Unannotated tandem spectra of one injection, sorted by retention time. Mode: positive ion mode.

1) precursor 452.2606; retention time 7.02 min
|| m/z || int ||
|| 144.0814 || 100 ||
|| 145.0849 || 46 ||
|| 173.1083 || 44 ||
|| 174.1129 || 25 ||
|| 202.0515 || 4 ||
|| 247.9956 || 4 ||
|| 263.1333 || 5 ||
|| 274.1090 || 4 ||
|| 279.0979 || 12 ||
|| 406.1254 || 7 ||

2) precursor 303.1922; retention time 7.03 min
|| m/z || int ||
|| 72.0831 || 35 ||
|| 130.0605 || 20 ||
|| 144.0789 || 34 ||
|| 144.1014 || 100 ||
|| 154.0669 || 19 ||
|| 156.0788 || 30 ||
|| 167.0729 || 20 ||
|| 168.0820 || 38 ||
|| 180.0787 || 18 ||
|| 182.0968 || 24 ||
|| 184.0744 || 41 ||
|| 204.1443 || 22 ||
|| 210.0921 || 23 ||
|| 285.1227 || 72 ||

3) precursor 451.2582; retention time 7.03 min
|| m/z || int ||
|| 143.0771 || 7 ||
|| 144.0807 || 100 ||
|| 173.1070 || 45 ||
|| 201.0466 || 8 ||
|| 279.0974 || 15 ||

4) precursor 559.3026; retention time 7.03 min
|| m/z || int ||
|| 144.0802 || 100 ||
|| 173.1097 || 68 ||
|| 238.9267 || 5 ||

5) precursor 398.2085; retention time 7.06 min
|| m/z || int ||
|| 70.0692 || 8 ||
|| 86.0987 || 5 ||
|| 143.1147 || 4 ||
|| 144.0820 || 100 ||
|| 173.1092 || 38 ||
|| 188.0996 || 5 ||
|| 285.1374 || 3 ||
|| 326.1582 || 5 ||
|| 354.1135 || 15 ||
|| 380.0943 || 6 ||

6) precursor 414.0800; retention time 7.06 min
|| m/z || int ||
|| 97.9385 || 17 ||
|| 144.0792 || 57 ||
|| 145.0865 || 16 ||
|| 169.9867 || 23 ||
|| 173.1049 || 23 ||
|| 223.0267 || 19 ||
|| 267.1478 || 28 ||
|| 292.0684 || 30 ||
|| 297.1405 || 67 ||
|| 306.0935 || 53 ||
|| 322.0969 || 31 ||
|| 342.0823 || 16 ||
|| 370.0753 || 75 ||
|| 370.0975 || 100 ||

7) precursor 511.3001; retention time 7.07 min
|| m/z || int ||
|| 144.0797 || 100 ||
|| 173.1079 || 41 ||
|| 227.0980 || 4 ||
|| 267.1455 || 3 ||
|| 276.0259 || 5 ||
|| 282.1403 || 7 ||
|| 339.2042 || 7 ||
|| 493.1514 || 17 ||

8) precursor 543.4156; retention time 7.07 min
|| m/z || int ||
|| 144.0815 || 100 ||
|| 173.1075 || 58 ||
|| 330.1604 || 6 ||

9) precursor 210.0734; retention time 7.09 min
|| m/z || int ||
|| 77.0404 || 20 ||
|| 80.0565 || 12 ||
|| 85.0496 || 8 ||
|| 86.9518 || 4 ||
|| 94.0621 || 4 ||
|| 122.0583 || 15 ||
|| 127.0540 || 15 ||
|| 128.0581 || 81 ||
|| 154.0622 || 11 ||
|| 154.0710 || 17 ||
|| 155.0686 || 81 ||
|| 164.0206 || 69 ||
|| 180.0722 || 36 ||
|| 182.0766 || 100 ||

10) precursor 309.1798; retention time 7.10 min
|| m/z || int ||
|| 70.0685 || 35 ||
|| 77.0402 || 14 ||
|| 84.0463 || 10 ||
|| 89.0402 || 23 ||
|| 91.0502 || 10 ||
|| 96.0445 || 23 ||
|| 117.0324 || 32 ||
|| 131.0053 || 9 ||
|| 144.0811 || 32 ||
|| 145.0269 || 76 ||
|| 167.0080 || 11 ||
|| 167.0554 || 11 ||
|| 177.0554 || 100 ||
|| 217.1251 || 9 ||

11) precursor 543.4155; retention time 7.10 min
|| m/z || int ||
|| 128.0430 || 5 ||
|| 143.0763 || 7 ||
|| 144.0813 || 100 ||
|| 173.1072 || 65 ||
|| 281.0734 || 9 ||
|| 363.1102 || 4 ||
|| 525.1910 || 5 ||

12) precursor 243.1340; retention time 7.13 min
|| m/z || int ||
|| 56.0521 || 13 ||
|| 84.0459 || 100 ||
|| 86.0982 || 53 ||
|| 129.0678 || 4 ||
|| 132.1033 || 23 ||
|| 197.1291 || 22 ||

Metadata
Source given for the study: vinegar
Acquired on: Agilent 5977B,  TripleTOF5600
Material: commercial vinegar
Data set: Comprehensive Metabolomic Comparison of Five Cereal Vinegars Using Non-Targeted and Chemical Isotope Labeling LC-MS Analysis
